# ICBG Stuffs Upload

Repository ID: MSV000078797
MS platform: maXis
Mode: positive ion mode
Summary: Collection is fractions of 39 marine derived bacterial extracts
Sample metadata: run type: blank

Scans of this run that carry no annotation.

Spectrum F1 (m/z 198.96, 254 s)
BIG PEAKS: 138.95, 140.96, 156.96, 174.97, 176.98
MID-SIZE PEAKS: 52.60, 53.92, 59.54, 73.82, 83.56, 100.34, 107.79, 117.93, 120.95, 122.95, 125.00, 129.07, 131.98, 135.01, 135.45, 142.61, 158.97, 159.96, 169.00, 169.43, 171.98, 189.00, 196.00

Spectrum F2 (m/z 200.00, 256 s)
BIG PEAKS: 138.95, 140.96, 156.96, 158.97, 174.97, 176.98
MID-SIZE PEAKS: 62.07, 66.34, 69.95, 83.95, 91.06, 104.96, 117.94, 120.96, 125.01, 139.96, 143.97, 144.00, 149.99, 150.96, 156.99, 159.95, 159.97, 161.62, 165.48, 168.93, 175.98, 177.98

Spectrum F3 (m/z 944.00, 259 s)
BIG PEAKS: 147.12, 394.59, 748.22, 943.99
MID-SIZE PEAKS: 76.48, 162.11, 244.37, 289.14, 538.24, 615.31, 634.84, 652.69, 657.96, 678.00, 686.67, 717.69, 720.78, 744.76, 760.39, 767.78, 775.64, 779.61, 788.54, 794.19, 802.68, 867.61, 901.97
SMALL PEAKS: 439.57

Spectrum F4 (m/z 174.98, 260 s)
BIG PEAKS: 97.79, 138.94, 142.99, 174.97
MID-SIZE PEAKS: 77.48, 95.05, 99.06, 110.81, 110.98, 113.96, 121.94, 122.09, 134.88, 134.95, 135.00, 137.45, 138.70, 138.96, 139.95, 140.96, 151.47, 152.95, 156.96, 157.04, 157.96, 158.96, 159.08, 170.97

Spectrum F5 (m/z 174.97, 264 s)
BIG PEAKS: 138.95, 156.96, 174.97
MID-SIZE PEAKS: 45.45, 70.95, 73.61, 79.79, 92.17, 92.90, 107.96, 108.96, 116.94, 116.95, 119.21, 120.92, 120.95, 134.47, 134.94, 136.94, 139.95, 152.95, 157.47, 158.98, 164.97, 168.93, 170.95, 170.99, 175.01

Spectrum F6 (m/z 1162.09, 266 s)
BIG PEAKS: 241.07
MID-SIZE PEAKS: 73.31, 91.36, 136.80, 181.05, 239.08, 239.10, 240.43, 241.11, 242.07, 242.15, 242.26, 516.80, 818.89, 864.09, 868.58, 874.77, 884.60, 929.00, 943.97, 944.03, 956.64, 981.50, 1009.49, 1100.16
SMALL PEAKS: 239.33, 243.55, 302.07

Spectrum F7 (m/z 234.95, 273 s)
BIG PEAKS: 146.91, 168.93, 173.43, 234.96
MID-SIZE PEAKS: 85.81, 94.12, 113.96, 117.96, 133.98, 135.10, 137.93, 149.90, 150.91, 150.95, 155.24, 159.93, 166.90, 171.44, 176.93, 176.97, 180.97, 182.91, 186.94, 198.94, 200.95, 206.09, 216.93, 218.94

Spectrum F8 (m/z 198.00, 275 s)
BIG PEAKS: 138.96, 174.97
MID-SIZE PEAKS: 65.01, 107.00, 122.95, 131.97, 139.94, 139.96, 140.96, 143.00, 146.20, 148.96, 152.98, 154.52, 156.87, 156.96, 156.98, 157.97, 158.00, 158.97, 159.03, 159.16, 161.95, 176.97, 192.99, 194.94, 194.99, 195.00

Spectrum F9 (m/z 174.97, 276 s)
BIG PEAKS: 138.95, 143.99, 153.97, 156.96, 174.98
MID-SIZE PEAKS: 55.69, 63.43, 85.08, 97.89, 97.97, 106.96, 106.99, 117.94, 122.95, 124.98, 138.97, 139.00, 139.96, 141.03, 143.01, 156.98, 159.49, 168.97

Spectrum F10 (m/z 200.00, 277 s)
BIG PEAKS: 122.95, 138.96, 140.96, 158.97, 174.97, 174.99, 176.98
MID-SIZE PEAKS: 45.68, 51.66, 65.93, 75.99, 113.97, 115.30, 115.98, 117.99, 128.84, 136.95, 145.94, 150.97, 152.97, 156.97, 160.98, 170.07, 175.98, 177.98, 178.95, 184.94, 194.98

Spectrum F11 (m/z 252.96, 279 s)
BIG PEAKS: 187.83, 192.94, 199.40, 199.46, 200.93, 201.08, 208.94, 214.94, 216.93, 231.44, 234.95
MID-SIZE PEAKS: 53.41, 130.94, 156.98, 163.91, 164.33, 168.92, 169.92, 172.95, 187.99, 198.93, 199.91, 215.94, 226.11, 227.48, 236.95, 239.91, 250.93

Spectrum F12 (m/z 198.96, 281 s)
BIG PEAKS: 138.95, 140.96, 156.96, 158.97, 174.98, 176.98
MID-SIZE PEAKS: 53.29, 55.86, 56.13, 88.01, 99.86, 100.95, 107.00, 108.93, 111.80, 120.96, 122.95, 139.96, 141.96, 149.98, 154.98, 157.96, 159.96, 160.97, 166.94, 175.97, 177.99, 191.95
